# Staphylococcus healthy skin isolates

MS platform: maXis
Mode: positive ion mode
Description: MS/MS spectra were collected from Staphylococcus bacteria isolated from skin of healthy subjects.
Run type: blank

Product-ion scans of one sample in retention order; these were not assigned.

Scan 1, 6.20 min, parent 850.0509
# strong [over 33%]
808.007
# medium [8 to 33%]
236.953 397.188 418.963 431.943 592.584 655.982 807.954 808.998 850.045

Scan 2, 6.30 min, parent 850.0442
# strong [over 33%]
807.998 850.052
# medium [8 to 33%]
227.166 229.921 357.964 411.947 444.999 451.955 655.960 808.952

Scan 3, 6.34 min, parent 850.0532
# strong [over 33%]
319.935 807.961 808.014 850.060
# medium [8 to 33%]
206.249 245.938 323.937 359.934 675.979 809.005

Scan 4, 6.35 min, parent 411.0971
# strong [over 33%]
411.095
# medium [8 to 33%]
201.125 387.194 409.257
# weak [up to 8%]
370.968

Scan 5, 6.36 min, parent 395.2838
# strong [over 33%]
395.281
# medium [8 to 33%]
277.109 330.089 330.180 338.962 361.310 375.291

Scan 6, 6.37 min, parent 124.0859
# strong [over 33%]
124.087
# medium [8 to 33%]
82.074 115.964 116.969

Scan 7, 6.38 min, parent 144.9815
# strong [over 33%]
121.966 144.979
# medium [8 to 33%]
121.951 131.958
# weak [up to 8%]
103.951 122.144

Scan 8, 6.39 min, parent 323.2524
# strong [over 33%]
241.230 253.078 282.855 283.266 287.016 321.218
# medium [8 to 33%]
197.123 295.855

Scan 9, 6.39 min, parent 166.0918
# strong [over 33%]
166.089
# medium [8 to 33%]
107.014 120.079 124.083
# weak [up to 8%]
120.839

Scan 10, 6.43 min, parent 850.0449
# strong [over 33%]
807.995
# medium [8 to 33%]
231.924 257.943 328.968 512.952 543.954 553.955 569.234 675.975 808.953

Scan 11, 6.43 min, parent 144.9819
# strong [over 33%]
121.965 144.980
# medium [8 to 33%]
103.950 122.952 131.964
# weak [up to 8%]
121.995 123.970

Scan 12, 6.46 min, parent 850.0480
# strong [over 33%]
808.008
# medium [8 to 33%]
221.957 320.960 520.199 571.164 579.518 592.796 808.875 809.005 850.050

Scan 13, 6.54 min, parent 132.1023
# strong [over 33%]
86.095 132.099
# medium [8 to 33%]
88.011 121.964
# weak [up to 8%]
91.032

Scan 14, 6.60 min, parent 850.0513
# strong [over 33%]
808.017 809.007
# medium [8 to 33%]
90.975 251.071 277.955 381.835 438.960 472.947 598.318 836.424

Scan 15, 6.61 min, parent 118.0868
# strong [over 33%]
118.088
# medium [8 to 33%]
118.048

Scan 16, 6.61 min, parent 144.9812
# strong [over 33%]
121.968 144.980
# medium [8 to 33%]
103.954 123.967 131.962
# weak [up to 8%]
121.943 122.966

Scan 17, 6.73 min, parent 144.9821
# strong [over 33%]
121.965 144.981
# medium [8 to 33%]
123.964
# weak [up to 8%]
121.942 122.970

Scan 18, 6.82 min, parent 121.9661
# strong [over 33%]
121.968
# medium [8 to 33%]
105.061 106.062 113.955
# weak [up to 8%]
112.964

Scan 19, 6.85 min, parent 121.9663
# strong [over 33%]
121.966
# medium [8 to 33%]
90.950 105.041 106.077 113.964

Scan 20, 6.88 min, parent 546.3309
# strong [over 33%]
263.039 319.110 375.172 376.176 431.235 487.298 488.308
# medium [8 to 33%]
320.107 375.118 432.237

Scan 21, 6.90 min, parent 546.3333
# strong [over 33%]
263.046 319.109 375.176 431.229 487.295 488.295
# medium [8 to 33%]
245.042 321.119 376.183 489.306

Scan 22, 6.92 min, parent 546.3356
# strong [over 33%]
319.115 375.173 487.300 488.303
# medium [8 to 33%]
263.048 376.182 431.223 487.170 487.243 489.291

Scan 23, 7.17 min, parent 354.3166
# strong [over 33%]
331.307 332.297 354.321
# medium [8 to 33%]
95.014 99.065 131.094 149.069 311.279 313.294 322.254

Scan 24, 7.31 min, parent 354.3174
# strong [over 33%]
331.298 354.317
# medium [8 to 33%]
99.063 156.139 208.966 211.230 329.326 331.252 332.301 349.326

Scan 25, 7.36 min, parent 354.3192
# strong [over 33%]
331.304 332.296 354.317
# medium [8 to 33%]
131.083 177.127 251.281 277.151 293.254 313.291 335.289

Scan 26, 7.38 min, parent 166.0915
# strong [over 33%]
166.092
# medium [8 to 33%]
124.081 125.096

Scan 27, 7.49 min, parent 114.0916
# strong [over 33%]
114.091
# medium [8 to 33%]
113.048 113.966
# weak [up to 8%]
114.307

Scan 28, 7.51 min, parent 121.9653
# strong [over 33%]
121.968
# medium [8 to 33%]
105.069 113.962

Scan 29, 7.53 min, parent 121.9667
# strong [over 33%]
121.965
# medium [8 to 33%]
94.068 104.946

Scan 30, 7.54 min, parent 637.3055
# strong [over 33%]
581.251 637.307
# medium [8 to 33%]
337.024 393.091 525.178 581.132 581.213 582.235
# weak [up to 8%]
147.119 526.182
